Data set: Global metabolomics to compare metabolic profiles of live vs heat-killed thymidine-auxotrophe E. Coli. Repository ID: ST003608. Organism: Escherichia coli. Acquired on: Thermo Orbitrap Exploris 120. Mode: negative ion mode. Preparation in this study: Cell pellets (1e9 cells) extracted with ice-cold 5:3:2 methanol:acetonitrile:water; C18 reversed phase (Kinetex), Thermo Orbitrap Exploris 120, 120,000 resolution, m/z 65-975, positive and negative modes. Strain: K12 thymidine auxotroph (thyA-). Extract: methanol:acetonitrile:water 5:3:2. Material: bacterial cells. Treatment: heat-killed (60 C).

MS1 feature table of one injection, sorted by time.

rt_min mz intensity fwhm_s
1.89 300.048 7.2e4 5
1.89 257.846 5.3e4 2
1.90 335.021 5.3e5 6
1.90 239.068 2.5e5 1
1.90 208.109 2.3e5 9
1.90 221.800 1.5e5 10
1.90 295.137 1.1e5 2
1.90 256.192 1.0e5 3
1.90 221.128 9.7e4 2
1.90 341.179 9.0e4 2
1.90 641.091 6.2e4 6
1.90 289.129 5.5e4 2
1.90 297.120 7.2e5 9
1.90 295.086 4.3e5 11
1.90 283.137 1.8e5 2
1.90 329.197 1.5e5 2
1.90 257.819 9.9e4 5
1.90 401.218 8.2e4 2
1.90 449.130 7.6e4 2
1.90 162.100 7.5e4 5
1.90 314.118 6.3e4 3
1.90 165.092 5.6e4 5
1.91 222.121 7.4e5 11
1.91 601.323 2.3e5 2
1.91 164.839 1.4e5 2
1.91 177.092 1.6e5 3
1.91 118.933 7.4e4 3
1.91 149.061 5.3e4 2
1.92 366.222 5.9e5 2
1.92 129.092 4.9e5 5
1.92 329.233 3.8e5 2
1.92 138.020 3.1e5 3
1.92 174.887 2.2e5 6
1.92 282.207 2.1e5 2
1.92 256.846 1.6e5 6
1.92 284.108 1.2e5 9
1.92 141.092 8.7e4 5
1.92 239.060 6.5e4 2
1.92 172.958 6.0e4 5
1.92 313.115 4.4e5 9
1.92 150.002 2.2e5 2
1.92 325.203 1.7e5 8
1.92 197.808 1.4e5 5
1.92 309.171 1.4e5 2
1.92 373.242 9.9e4 8
1.92 214.833 8.9e4 5
1.92 176.884 8.2e4 4
1.92 211.036 7.7e4 2
1.92 791.334 6.1e5 2
1.92 194.987 3.0e5 2
1.92 455.242 2.2e5 2
1.92 275.072 1.6e5 9
1.92 195.811 1.5e5 5
1.92 331.176 1.4e5 2
1.93 309.153 2.3e5 2
1.93 162.842 1.9e5 7
1.93 147.947 1.5e5 14
1.93 266.147 1.3e5 1
1.93 299.187 1.2e5 4
1.93 355.195 6.7e4 4
1.93 391.198 6.6e4 2
1.93 355.112 4.0e5 2
1.93 323.107 2.4e5 1
1.93 397.078 2.2e5 2
1.93 169.087 2.1e5 6
1.93 365.140 1.9e5 2
1.93 419.021 1.9e5 2
1.93 375.277 1.8e5 4
1.93 383.044 1.7e5 4
1.93 333.135 1.4e5 1
1.93 429.050 1.3e5 2
1.93 437.071 1.2e5 2
1.93 311.185 1.2e5 4
1.93 433.263 7.2e4 6
1.93 427.068 5.9e4 3
1.94 257.176 4.2e5 2
1.94 581.183 2.2e5 2
1.94 429.213 2.1e5 9
1.94 443.066 1.8e5 2
1.94 539.216 1.7e5 2
1.94 257.133 1.4e5 11
1.94 673.421 1.4e5 1
1.94 269.176 1.3e5 5
1.94 197.118 1.0e5 2
1.94 681.335 9.7e4 1
1.94 142.020 7.9e4 9
1.94 373.187 7.5e4 3
1.94 543.445 2.0e5 3
1.94 164.840 1.8e5 4
1.94 255.160 1.7e5 4
1.94 177.095 1.4e5 10
1.94 371.207 9.3e4 5
1.94 431.177 9.1e4 2
1.94 492.127 8.5e4 5
1.94 603.178 8.3e4 2
1.95 153.869 2.3e5 3
1.95 425.071 1.8e5 6
1.95 97.328 1.3e5 4
1.95 199.805 9.2e4 5
1.95 373.135 8.4e4 4
1.95 490.130 8.3e4 4
1.95 339.200 7.0e4 1
1.95 406.271 6.6e4 4
1.95 329.153 5.0e5 2
1.95 270.208 4.9e5 2
1.95 343.212 4.6e5 2
1.95 321.174 3.0e5 2
1.95 877.371 2.9e5 2
1.95 163.080 1.1e5 7
1.95 516.956 1.0e5 4
1.95 271.148 8.4e4 4
1.95 166.835 8.4e4 5
1.95 439.255 7.9e4 4
1.95 96.020 7.6e4 3
1.95 220.147 7.5e4 2
1.96 236.105 4.6e5 2
1.96 323.169 2.8e5 3
1.96 83.025 2.8e5 2
1.96 375.309 2.2e5 4
1.96 165.056 1.7e5 1
1.96 331.150 1.6e5 1
1.96 287.186 1.4e5 3
1.96 152.035 1.4e5 2
1.96 253.217 1.2e5 6
1.96 357.192 7.0e4 1
1.96 93.001 1.7e5 9
1.96 421.218 1.3e5 2
1.96 189.861 1.1e5 5
1.96 521.119 8.8e4 1
1.96 513.238 6.8e4 2
1.96 216.854 7.4e5 7
1.96 279.164 6.7e5 2
1.96 411.094 6.4e5 2
1.96 379.156 4.2e5 2
1.96 645.327 3.7e5 1
1.96 623.345 3.5e5 1
1.96 719.441 3.4e5 2
1.96 695.351 2.6e5 2
1.96 183.012 1.6e5 2
1.96 125.899 1.4e5 14
1.96 77.792 1.4e5 1
1.96 223.125 1.4e5 8
1.96 427.086 1.2e5 1
1.96 214.859 9.9e4 3
1.96 331.249 8.7e4 2
1.96 429.083 8.5e4 1
1.97 595.198 3.8e5 3
1.97 451.087 2.9e5 2
1.97 284.223 2.8e5 2
1.97 396.146 2.4e5 2
1.97 501.111 1.7e5 8
1.97 161.914 1.7e5 4
1.97 239.094 1.4e5 4
1.97 99.045 1.3e5 2
1.97 597.305 1.2e5 1
1.97 807.449 1.2e5 1
1.97 470.286 1.1e5 3
1.97 269.249 1.0e5 2
1.97 417.231 1.0e5 2
1.97 443.231 8.2e4 1
1.97 135.895 6.9e5 5
1.97 305.216 6.1e5 2
1.97 387.286 3.2e5 1
1.97 375.308 2.6e5 3
1.97 377.258 2.0e5 1
1.97 553.232 2.0e5 1
1.97 155.866 1.5e5 5
1.97 963.407 1.3e5 1
1.98 371.084 2.3e5 13
1.98 507.273 1.7e5 2
1.98 327.218 1.4e5 5
1.98 371.226 1.4e5 7
1.98 93.824 1.4e5 5
1.98 228.169 1.3e5 3
1.98 377.086 8.9e4 11
1.98 248.080 6.7e4 1
1.98 346.239 5.6e5 1
1.98 229.181 4.8e5 3
1.98 155.002 1.9e5 4
1.98 337.184 1.8e5 3
1.98 603.179 9.1e4 3
1.99 297.047 1.4e5 2
1.99 216.169 1.2e5 2
1.99 357.086 9.4e4 7
1.99 367.269 9.2e4 6
1.99 466.311 9.0e4 3
1.99 373.278 7.7e4 3
1.99 835.480 5.4e5 2
1.99 425.110 4.2e5 2
1.99 809.465 3.2e5 1
1.99 541.232 1.9e5 2
1.99 183.012 1.7e5 2
1.99 821.464 1.6e5 2
1.99 577.276 1.3e5 1
1.99 503.108 1.3e5 6
1.99 479.186 9.6e4 1
1.99 243.124 8.3e4 3
2.00 383.143 4.8e5 4
2.00 733.457 4.8e5 2
2.00 323.190 4.2e5 1
2.00 422.727 2.4e5 2
2.00 651.376 2.3e5 2
2.00 673.358 1.8e5 1
2.00 359.120 1.6e5 3
2.00 385.140 1.5e5 3
2.00 269.212 1.1e5 3
2.00 81.296 1.1e5 2
2.00 106.041 7.0e5 2
2.00 711.357 6.0e5 1
2.00 83.025 3.6e5 1
2.00 567.247 3.6e5 2
2.00 709.366 3.5e5 1
2.00 448.161 2.6e5 2
2.00 332.174 2.3e5 1
2.00 393.172 2.2e5 3
2.00 281.249 2.2e5 4
2.00 289.054 1.7e5 2
2.00 241.217 1.7e5 3
2.00 112.015 1.4e5 32
2.00 285.065 1.3e5 6
2.00 591.292 8.9e4 2
2.01 271.192 3.4e5 2
2.01 215.051 2.1e5 2
2.01 160.038 2.0e5 55
2.01 449.312 1.7e5 2
2.01 433.167 1.3e5 3
2.01 425.240 8.7e4 3
2.01 485.279 7.0e5 4
2.01 305.067 5.8e5 4
2.01 529.305 2.9e5 2
2.01 147.959 1.7e5 3
2.01 375.273 1.1e5 2
2.01 225.150 8.4e4 11
2.01 461.182 2.0e5 2
2.01 251.114 1.9e5 1
2.01 521.397 1.7e5 3
2.01 347.226 1.3e5 6
2.01 417.172 1.2e5 1
2.02 97.328 3.4e5 6
2.02 305.176 3.1e5 2
2.02 885.490 2.9e5 2
2.02 439.125 2.3e5 1
2.02 399.156 1.6e5 1
2.02 547.422 1.5e5 2
2.02 447.167 1.3e5 2
2.03 623.230 7.5e5 1
2.03 240.059 7.0e5 2
2.03 389.326 6.9e5 5
2.03 747.473 5.9e5 2
2.03 397.159 5.5e5 3
2.03 375.309 3.0e5 1
2.03 497.289 2.5e5 2
2.03 185.155 2.1e5 3
2.03 219.088 1.4e5 6
2.03 725.373 4.9e5 2
2.03 213.056 4.8e5 2
2.03 405.268 4.0e5 13
2.03 628.320 4.0e5 1
2.03 299.081 3.0e5 2
2.03 287.223 1.6e5 3
2.04 757.417 6.1e5 1
2.04 343.041 5.5e5 1
2.04 635.328 5.3e5 2
2.04 395.239 4.7e5 3
2.04 265.108 4.7e5 1
2.04 822.414 4.3e5 2
2.04 107.793 4.3e5 1
2.04 529.281 4.2e5 2
2.04 377.086 4.1e5 2
2.04 448.161 4.1e5 1
2.04 194.906 4.1e5 1
2.04 352.076 4.1e5 2
2.04 359.262 3.4e5 4
2.04 224.028 3.4e5 2
2.04 111.296 3.0e5 1
2.04 283.192 2.8e5 2
2.04 690.498 2.7e5 5
2.04 513.238 2.6e5 5
2.04 105.286 2.5e5 3
2.04 411.243 2.2e5 1
2.04 435.278 1.9e5 5
2.04 835.422 7.5e5 1
2.04 285.083 5.0e5 2
2.04 118.927 4.3e5 2
2.04 831.360 3.2e5 1
2.04 349.091 3.1e5 9
2.04 312.117 2.6e5 3
2.04 165.837 2.5e5 2
2.04 398.162 2.2e5 2
2.04 715.461 2.2e5 2
2.04 457.221 2.1e5 3
2.04 93.824 2.0e5 6
2.04 691.370 1.7e5 3
2.05 353.216 4.1e5 2
2.05 94.925 3.8e5 5
2.05 525.311 3.5e5 3
2.05 557.095 3.0e5 4
2.05 489.147 2.6e5 4
2.05 341.251 1.7e5 3
2.05 101.024 1.5e5 3
2.05 430.181 5.1e5 4
2.05 499.126 4.8e5 3
2.05 443.225 4.0e5 3
2.05 873.490 3.9e5 3
2.05 136.893 3.7e5 6
2.05 545.264 2.8e5 2
2.05 733.327 2.7e5 2
2.05 614.358 2.5e5 4
2.05 899.505 6.8e5 2
2.05 452.295 3.0e5 4
2.05 393.148 2.7e5 2
2.05 447.245 2.7e5 4
2.05 341.091 2.4e5 8
2.05 467.276 2.2e5 2
2.05 504.211 1.3e5 2
2.06 195.139 3.4e5 2
2.06 395.246 3.2e5 2
2.06 649.845 2.6e5 2
2.06 112.999 2.3e5 5
2.06 507.191 2.3e5 4
2.06 413.231 2.0e5 6
2.06 385.154 1.8e5 2
2.06 375.277 4.3e5 7
2.06 97.328 4.3e5 3
2.06 357.247 4.2e5 5
2.06 378.302 2.7e5 2
2.07 227.165 7.5e5 2
2.07 513.310 6.2e5 2
2.07 715.511 3.3e5 9
2.07 372.139 2.7e5 5
2.07 371.244 2.6e5 2
2.07 598.371 1.5e5 3
2.07 557.337 3.8e5 1
2.07 913.521 3.0e5 1
2.07 445.139 2.7e5 5
2.07 387.181 2.6e5 3
2.07 649.344 2.5e5 2
2.07 390.277 2.4e5 5
2.07 590.338 1.5e5 2
2.08 385.166 6.2e5 2
2.08 125.900 2.5e5 5
2.08 355.107 2.3e5 10
2.08 299.223 2.2e5 1
2.08 97.328 5.6e5 1
2.08 450.255 4.8e5 2
2.08 437.249 4.1e5 2
2.08 429.244 4.1e5 5
2.08 169.123 3.4e5 4
2.08 377.273 2.7e5 7
2.08 901.520 2.5e5 2
2.08 418.344 2.2e5 3
2.08 207.139 2.1e5 2
2.08 439.183 1.4e5 3
2.08 135.945 1.2e5 4
2.09 463.265 7.3e5 2
2.09 353.207 5.4e5 9
2.09 227.202 3.1e5 12
2.09 147.019 2.1e5 7
2.09 729.599 1.7e5 3
2.09 413.174 1.7e5 3
2.09 425.241 1.5e5 2
2.09 482.206 4.4e5 2
2.09 241.181 4.2e5 5
2.09 468.273 3.9e5 2
2.09 832.520 3.2e5 3
2.09 524.172 2.7e5 3
2.09 565.396 2.2e5 1
2.09 359.120 2.1e5 3
2.09 444.262 2.0e5 3
2.09 703.512 1.9e5 2
2.09 728.595 1.5e5 3
2.09 407.060 1.0e5 3
2.10 525.201 6.7e5 18
2.10 375.309 4.1e5 3
2.10 631.516 3.5e5 2
2.10 443.171 3.2e5 2
2.10 375.305 2.9e5 3
2.10 185.155 2.0e5 6
2.10 710.425 1.7e5 2
2.10 468.234 1.6e5 7
2.10 875.517 6.5e5 1
2.10 393.223 1.8e5 5
2.10 528.256 1.7e5 2
2.10 431.105 1.6e5 4
2.10 373.135 1.5e5 3
2.10 585.492 3.1e5 1
2.10 330.292 1.9e5 2
2.10 219.088 1.4e5 2
2.10 523.295 1.3e5 3
2.11 834.445 3.2e5 4
2.11 459.202 3.1e5 3
2.11 93.824 2.4e5 1
2.11 373.278 1.9e5 2
2.11 561.401 1.9e5 2
2.11 80.002 1.6e5 3
2.11 312.172 1.4e5 2
2.11 513.258 1.2e5 2
2.11 436.241 6.0e5 2
2.11 115.040 1.9e5 2
2.11 513.238 1.6e5 2
